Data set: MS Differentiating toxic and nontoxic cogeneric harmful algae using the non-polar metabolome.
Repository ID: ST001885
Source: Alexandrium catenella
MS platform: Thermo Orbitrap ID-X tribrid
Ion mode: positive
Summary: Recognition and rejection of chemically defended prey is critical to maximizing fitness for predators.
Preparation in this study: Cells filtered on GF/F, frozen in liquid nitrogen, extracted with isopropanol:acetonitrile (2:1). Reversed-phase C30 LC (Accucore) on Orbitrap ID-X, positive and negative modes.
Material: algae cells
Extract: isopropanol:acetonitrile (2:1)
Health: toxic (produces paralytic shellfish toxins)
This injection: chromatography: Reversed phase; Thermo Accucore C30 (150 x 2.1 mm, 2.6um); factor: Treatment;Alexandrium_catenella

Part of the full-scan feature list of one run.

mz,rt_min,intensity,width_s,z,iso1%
478.389,7.67,3.9e6,9,-,-
951.820,7.67,2.5e6,13,1,36
986.817,7.67,2.0e6,3,-,-
772.649,7.67,1.9e6,3,1,53
904.739,7.67,1.6e6,4,1,68
878.723,7.67,1.5e6,4,-,-
938.809,7.67,1.3e6,3,-,-
1000.833,7.67,1.0e6,3,1,84
910.807,7.67,9.8e5,3,1,83
1496.093,7.67,5.8e5,3,-,-
777.604,7.67,4.3e5,2,-,-
1768.446,7.68,2.7e6,6,-,-
1527.421,7.68,2.1e6,3,1,87
1133.857,7.68,1.2e6,6,1,43
1364.424,7.68,1.1e6,3,1,111
1497.097,7.68,1.0e6,3,-,-
1020.802,7.68,7.8e5,3,-,-
1569.489,7.68,7.2e5,2,1,70
1041.713,7.68,3.7e5,6,-,-
1525.421,7.69,1.2e6,3,1,112
1773.403,7.69,9.8e5,4,1,58
1434.146,7.69,5.1e5,5,-,-
848.770,7.69,4.5e5,3,-,-
1698.375,7.69,3.5e5,2,-,-
821.663,7.70,2.6e6,4,1,56
778.692,7.70,2.1e6,4,1,43
1667.412,7.70,1.5e6,4,1,99
1641.397,7.70,1.0e6,5,-,-
1799.418,7.70,6.4e5,6,-,-
830.724,7.70,4.5e5,2,-,-
854.723,7.70,3.2e6,5,1,56
871.758,7.70,2.3e6,3,-,-
1642.400,7.70,1.9e6,4,-,-
1458.077,7.70,1.8e6,2,1,71
1132.854,7.70,1.6e6,6,-,-
1433.015,7.70,1.5e6,3,1,103
1723.387,7.70,4.9e5,3,-,-
880.739,7.71,2.1e6,6,1,81
949.726,7.71,1.7e6,6,1,77
1749.401,7.71,4.8e5,2,-,-
923.710,7.72,3.9e6,5,1,63
1794.462,7.72,2.3e6,6,1,88
973.805,7.72,1.8e6,4,1,64
1846.494,7.73,3.1e6,6,1,71
1023.821,7.73,2.8e6,5,-,-
1692.417,7.73,1.8e6,4,-,-
896.761,7.73,1.3e6,5,-,-
824.734,7.73,1.1e6,2,1,49
1900.459,7.73,8.7e5,3,-,-
1717.428,7.74,1.8e6,6,1,126
1022.800,7.74,1.7e6,4,-,-
1067.874,7.74,1.4e6,4,-,-
1081.890,7.74,1.2e6,4,-,-
1951.481,7.74,9.5e5,6,1,84
1924.462,7.74,9.4e5,4,1,150
495.441,7.74,8.0e5,3,-,-
746.635,7.74,7.3e5,4,-,-
1927.475,7.74,7.2e5,3,-,-
982.785,7.74,6.7e5,4,-,-
173.448,7.75,2.1e6,3,-,-
1050.849,7.75,1.2e6,4,1,101
624.507,7.75,8.9e5,5,-,-
794.724,7.75,8.4e5,4,-,-
649.519,7.75,8.0e5,2,-,-
1010.817,7.75,7.9e5,4,-,-
1874.447,7.75,5.6e5,4,1,110
1146.849,7.75,4.7e5,5,-,-
836.771,7.76,3.8e6,5,1,59
1971.537,7.76,2.4e6,4,1,136
850.786,7.76,1.9e6,6,1,56
1894.495,7.76,1.5e6,3,-,-
1009.797,7.76,1.4e6,4,1,82
1011.820,7.76,8.0e5,4,-,-
338.342,7.76,4.8e5,14,-,-
960.253,7.76,4.5e5,3,-,-
1024.833,7.77,2.7e6,4,1,99
1845.489,7.77,2.6e6,6,-,-
824.770,7.77,2.2e6,6,1,53
1691.413,7.77,1.9e6,4,-,-
623.503,7.77,1.2e6,4,-,-
1950.477,7.77,1.1e6,4,-,-
989.700,7.77,7.8e5,6,-,-
771.648,7.77,7.6e5,6,-,-
745.632,7.77,7.6e5,5,-,-
986.817,7.78,2.2e6,3,1,53
173.449,7.78,1.6e6,9,-,-
1868.479,7.78,9.7e5,2,-,-
1001.836,7.78,7.3e5,6,-,-
1769.457,7.79,2.0e6,3,1,84
1743.443,7.79,1.8e6,4,1,116
1848.501,7.79,9.5e5,6,-,-
1592.386,7.79,7.8e5,3,1,83
672.596,7.79,7.6e5,4,-,-
1693.428,7.80,3.0e6,3,1,118
1795.469,7.80,1.9e6,4,-,-
924.802,7.80,1.6e6,4,1,68
1825.434,7.80,1.5e6,5,1,49
1134.870,7.80,1.5e6,4,1,82
1824.431,7.80,8.5e5,3,-,-
1851.451,7.80,8.4e5,2,-,-
921.695,7.80,4.6e5,2,-,-
1719.440,7.81,2.8e6,6,1,127
1472.093,7.81,1.7e6,4,1,92
1617.398,7.81,1.7e6,4,1,107
1439.444,7.81,1.4e6,3,1,65
1725.403,7.81,8.8e5,3,-,-
1774.413,7.81,5.5e5,3,-,-
1798.414,7.81,5.1e5,3,-,-
361.222,7.81,4.5e5,4,-,-
372.319,7.81,4.1e5,7,-,-
1643.413,7.82,2.2e6,4,1,102
820.739,7.82,2.2e6,4,1,67
1568.385,7.82,1.2e6,3,1,50
1599.439,7.82,9.9e5,4,1,105
1698.383,7.82,9.1e5,4,1,128
848.770,7.82,8.3e5,4,-,-
1438.444,7.82,7.5e5,4,-,-
849.774,7.82,7.5e5,4,-,-
1498.108,7.82,6.6e5,3,-,-
1644.507,7.82,6.1e5,3,1,63
911.789,7.82,5.4e5,3,-,-
899.790,7.82,4.7e5,3,-,-
941.682,7.82,4.1e5,4,-,-
884.771,7.82,3.6e5,3,-,-
1616.454,7.82,3.6e5,3,-,-
804.708,7.82,3.0e6,4,1,64
1622.354,7.82,7.7e5,3,1,80
1567.382,7.82,7.3e5,3,-,-
750.559,7.82,4.1e5,5,-,-
464.373,7.82,3.6e5,3,-,-
797.663,7.83,3.6e6,4,1,52
1090.880,7.83,2.4e6,4,1,94
1602.439,7.83,9.8e5,3,1,75
1648.369,7.83,5.8e5,4,1,146
889.668,7.83,5.4e5,3,1,82
458.420,7.83,5.1e5,3,-,-
1104.896,7.84,1.9e6,4,1,78
1025.757,7.84,1.7e6,3,1,78
492.405,7.84,1.7e6,4,1,39
1046.817,7.84,1.3e6,3,1,79
1160.885,7.84,1.0e6,6,1,111
1461.097,7.84,5.3e5,3,-,-
866.782,7.85,1.3e6,3,1,49
1148.864,7.85,8.9e5,3,1,91
856.739,7.85,7.5e5,6,-,-
1005.868,7.85,6.8e5,3,-,-
1017.868,7.85,5.1e5,2,-,-
448.327,7.85,4.0e5,2,-,-
1447.038,7.85,3.8e5,2,1,141
906.755,7.86,3.4e6,4,1,69
1054.880,7.86,1.9e6,3,1,91
975.741,7.86,1.6e6,3,1,92
892.797,7.86,1.3e6,3,1,53
1080.896,7.86,1.1e6,2,1,73
1067.884,7.86,1.0e6,2,1,45
1002.760,7.86,6.2e5,2,-,-
976.833,7.86,4.6e5,3,-,-
1040.864,7.87,2.9e6,3,1,75
1072.833,7.87,7.6e5,4,-,-
872.771,7.88,3.8e6,3,1,54
849.695,7.88,3.4e6,4,1,65
1701.403,7.88,1.6e6,6,1,57
1847.507,7.88,1.4e6,4,1,120
1726.412,7.88,1.3e6,7,1,113
900.801,7.88,1.2e6,4,-,-
967.697,7.88,4.7e5,2,-,-
967.843,7.89,2.8e6,7,-,-
951.820,7.89,2.4e6,7,-,-
823.679,7.89,1.4e6,7,1,69
1675.388,7.89,6.9e5,5,-,-
1645.427,7.90,3.3e6,3,-,-
1776.430,7.90,1.9e6,8,1,127
981.858,7.90,1.7e6,6,-,-
910.786,7.90,8.1e5,2,-,-
902.413,7.90,8.0e5,5,-,-
873.755,7.90,7.5e5,3,-,-
1619.413,7.91,1.4e6,4,1,140
936.785,7.91,1.2e6,4,-,-
595.472,7.91,1.1e6,6,-,-
549.488,7.92,3.0e6,5,1,57
173.448,7.92,2.7e6,7,-,-
1751.418,7.92,2.7e6,7,-,-
1693.428,7.92,2.2e6,3,1,123
524.476,7.92,1.0e6,6,-,-
877.729,7.92,8.6e5,3,-,-
1674.384,7.92,6.2e5,6,-,-
1700.399,7.93,8.9e5,6,-,-
888.182,7.93,4.5e5,4,-,-
950.817,7.93,3.4e6,6,-,-
1513.462,7.93,7.9e5,3,1,89
1850.950,7.93,7.5e5,6,-,-
887.193,7.93,6.8e5,5,-,-
903.430,7.93,5.3e5,5,-,-
173.449,7.94,2.5e6,3,-,-
924.801,7.94,2.3e6,4,-,-
523.472,7.94,1.9e6,4,-,-
936.801,7.94,1.4e6,7,1,66
909.765,7.94,1.3e6,4,-,-
926.817,7.94,1.1e6,5,-,-
927.821,7.94,1.1e6,4,-,-
856.740,7.94,1.0e6,4,-,-
1676.457,7.94,7.7e5,3,-,-
1779.444,7.94,6.4e5,10,-,-
1750.415,7.95,2.6e6,6,-,-
780.708,7.95,1.3e6,7,1,71
910.786,7.95,1.3e6,2,1,48
1724.399,7.95,1.1e6,4,1,127
1752.422,7.96,2.2e6,6,1,57
790.765,7.96,1.9e6,3,1,47
754.692,7.96,1.0e6,4,-,-
954.791,7.97,2.0e6,4,1,73
766.650,7.97,1.9e6,3,-,-
915.684,7.97,9.1e5,5,-,-
1675.457,7.97,5.7e5,4,-,-
1174.880,7.98,3.8e6,4,1,67
1030.880,7.98,3.4e6,3,1,77
949.795,7.98,3.1e6,4,1,22
1823.505,7.98,2.0e6,5,1,112
1099.852,7.98,1.3e6,3,-,-
958.786,7.98,8.8e5,2,1,59
999.818,7.98,7.0e5,2,-,-
537.444,7.98,6.8e5,2,-,-
1822.494,7.98,6.7e5,3,-,-
1002.849,7.98,6.0e5,2,-,-
1072.832,7.98,5.7e5,4,-,-
1054.880,7.99,1.5e6,4,1,97
932.770,7.99,1.4e6,4,1,57
974.817,7.99,1.2e6,4,1,64
1098.848,7.99,1.2e6,3,-,-
1802.446,7.99,1.1e6,3,1,88
976.832,7.99,9.6e5,3,-,-
1849.518,7.99,8.7e5,4,1,157
877.869,7.99,8.0e5,3,-,-
1829.465,7.99,6.3e5,4,1,90
338.342,7.99,5.4e5,15,-,-
994.786,7.99,3.8e5,4,-,-
1900.541,7.99,3.7e5,3,-,-
391.284,8.00,3.8e6,9,-,-
951.741,8.00,2.4e6,4,1,74
1040.864,8.00,2.4e6,4,1,77
975.741,8.00,1.8e6,4,1,73
492.405,8.00,1.8e6,6,1,30
1186.901,8.00,1.5e6,5,1,92
1874.525,8.00,6.7e5,4,1,56
1162.901,8.00,6.2e5,4,1,86
859.758,8.00,4.2e5,6,-,-
413.266,8.00,3.6e5,4,-,-
458.420,8.01,5.6e5,6,-,-
941.699,8.01,4.3e5,3,-,-
806.723,8.03,1.5e6,7,1,59
1805.465,8.03,7.2e5,3,-,-
1780.457,8.03,6.1e5,4,-,-
924.801,8.04,3.7e6,3,1,61
1749.489,8.04,2.7e6,4,1,138
1801.511,8.04,1.0e6,7,1,50
1754.444,8.04,1.0e6,3,1,114
1728.430,8.04,1.0e6,3,1,89
1726.486,8.04,8.8e5,2,-,-
279.159,8.04,6.1e5,18,-,-
969.713,8.04,4.9e5,2,-,-
891.684,8.04,3.7e5,2,-,-
928.833,8.04,4.0e6,4,1,63
934.786,8.04,3.4e6,4,1,73
882.755,8.04,2.9e6,6,1,68
849.695,8.04,2.3e6,3,1,55
832.739,8.04,2.0e6,4,1,66
1776.507,8.04,1.5e6,3,1,55
858.755,8.04,6.8e5,8,-,-
1827.527,8.04,6.4e5,7,-,-
1702.415,8.04,5.9e5,6,1,98
1500.124,8.04,4.5e5,3,1,128
1270.974,8.05,9.3e5,3,1,96
1284.990,8.05,7.6e5,4,1,100
1205.850,8.05,6.8e5,2,1,93
1587.482,8.05,6.5e5,4,1,125
1627.387,8.05,5.1e5,2,-,-
1106.911,8.05,4.2e5,4,-,-
1188.916,8.06,1.0e6,7,1,91
1652.399,8.06,8.7e5,3,1,161
1680.424,8.06,6.1e5,9,-,-
1596.416,8.06,6.0e5,3,-,-
1697.460,8.07,2.4e6,5,1,109
1621.429,8.07,2.4e6,4,1,131
1978.587,8.07,9.4e5,3,1,68
853.768,8.07,8.7e5,3,-,-
848.753,8.07,7.2e5,4,-,-
956.807,8.08,2.2e6,4,1,75
852.765,8.08,9.7e5,5,-,-
1066.880,8.08,9.5e5,6,1,67
788.391,8.08,5.2e5,3,-,-
1720.466,8.09,3.5e6,4,1,153
836.770,8.09,1.7e6,5,1,63
1185.000,8.09,1.6e6,2,1,81
523.472,8.09,1.4e6,4,-,-
1602.384,8.09,1.3e6,5,1,89
867.666,8.09,9.2e5,5,1,66
808.739,8.09,5.0e5,3,-,-
1550.353,8.10,2.8e6,3,1,122
835.750,8.10,1.8e6,4,1,53
1671.444,8.10,1.2e6,5,1,133
815.653,8.10,6.2e5,4,-,-
801.132,8.10,4.9e5,3,-,-
1519.382,8.11,1.8e6,3,1,103
773.663,8.11,1.6e6,4,-,-
1081.899,8.11,7.0e5,4,-,-
774.667,8.12,1.3e6,3,-,-
1678.415,8.13,1.2e6,6,1,102
1451.301,8.14,2.8e6,3,1,112
1482.272,8.14,2.6e6,3,1,107
1628.399,8.14,1.3e6,2,1,81
1776.509,8.14,1.1e6,6,-,-
1604.391,8.14,7.1e5,7,-,-
1726.494,8.15,3.7e6,4,1,57
1699.475,8.15,2.6e6,6,1,127
924.803,8.15,1.2e6,3,1,94
854.759,8.15,8.2e5,4,-,-
1704.430,8.15,5.4e5,10,-,-
1730.446,8.15,5.0e5,7,-,-
1475.069,8.15,4.7e5,6,-,-
940.833,8.15,4.0e6,5,1,67
727.638,8.15,3.8e6,4,1,45
944.770,8.15,1.3e6,5,1,81
1534.304,8.15,1.3e6,5,-,-
858.755,8.15,1.2e6,4,-,-
902.817,8.15,1.2e6,6,1,65
893.827,8.15,8.6e5,3,-,-
876.713,8.15,8.0e5,5,-,-
1112.885,8.15,7.2e5,4,-,-
853.717,8.15,7.0e5,7,-,-
1456.257,8.15,6.9e5,2,1,107
547.472,8.15,6.4e5,5,-,-
372.319,8.15,4.0e5,7,-,-
901.726,8.16,2.9e6,6,-,-
1650.463,8.16,2.8e6,4,1,61
1024.833,8.16,2.6e6,5,1,80
954.848,8.16,2.5e6,4,1,89
1132.927,8.16,2.0e6,4,1,85
741.654,8.16,1.6e6,4,1,51
875.789,8.16,1.4e6,6,1,54
742.674,8.16,1.2e6,4,-,-
726.643,8.16,1.0e6,4,1,32
1927.568,8.16,9.4e5,2,1,84
1661.501,8.16,8.4e5,4,1,103
1144.927,8.16,7.9e5,4,1,97
877.805,8.16,6.8e5,6,-,-
1655.418,8.16,6.8e5,4,-,-
1783.908,8.16,4.6e5,6,-,-
458.421,8.16,4.6e5,6,-,-
1082.911,8.16,4.1e5,4,-,-
756.690,8.17,4.0e6,5,1,40
1553.348,8.17,2.4e6,4,1,88
832.739,8.17,2.3e6,4,1,49
1090.904,8.17,1.7e6,3,1,70
1732.429,8.17,1.1e6,4,1,54
1086.869,8.17,9.1e5,8,1,90
1159.945,8.17,7.6e5,3,-,-
1877.553,8.17,6.9e5,3,1,109
1158.942,8.17,6.3e5,4,-,-
1851.537,8.17,5.1e5,3,1,106
361.222,8.17,4.6e5,4,-,-
1388.176,8.18,3.0e6,4,1,106
1118.911,8.18,2.7e6,4,1,87
1535.307,8.18,2.0e6,5,1,47
1705.434,8.18,6.1e5,5,1,72
888.802,8.18,3.7e5,4,-,-
825.694,8.19,3.0e6,6,1,53
1054.791,8.19,1.8e6,2,1,29
1508.288,8.19,1.5e6,4,1,104
1584.319,8.19,9.3e5,4,1,134
859.758,8.19,8.1e5,4,-,-
1022.817,8.19,7.0e5,3,1,87
894.813,8.19,5.6e5,3,-,-
1119.856,8.19,4.7e5,3,-,-
851.710,8.20,3.6e6,6,1,54
1114.901,8.20,2.3e6,4,1,69
1202.911,8.20,1.7e6,3,1,95
1053.788,8.20,1.4e6,5,-,-
1215.936,8.20,5.8e5,4,-,-
1654.415,8.20,5.2e5,3,-,-
1866.562,8.20,4.0e5,2,-,-
478.389,8.21,3.5e6,6,1,40
834.755,8.21,1.6e6,4,1,58
1823.495,8.21,7.2e5,3,1,88
1794.485,8.22,2.5e6,4,-,-
1757.466,8.22,1.1e6,3,1,57
877.726,8.23,2.3e6,6,1,75
1606.383,8.23,1.5e6,3,1,53
982.880,8.23,1.1e6,2,1,63
1170.943,8.23,6.9e5,2,-,-
1731.450,8.23,4.0e5,3,-,-
954.791,8.24,2.9e6,3,1,69
1729.513,8.24,2.1e6,4,-,-
1021.890,8.24,1.1e6,7,-,-
929.835,8.24,9.2e5,3,-,-
1556.367,8.24,8.4e5,3,-,-
1088.885,8.24,8.2e5,6,1,58
978.848,8.25,3.0e6,8,1,81
952.814,8.25,1.8e6,4,1,51
1832.493,8.25,1.7e6,8,-,-
976.833,8.26,2.5e6,6,-,-
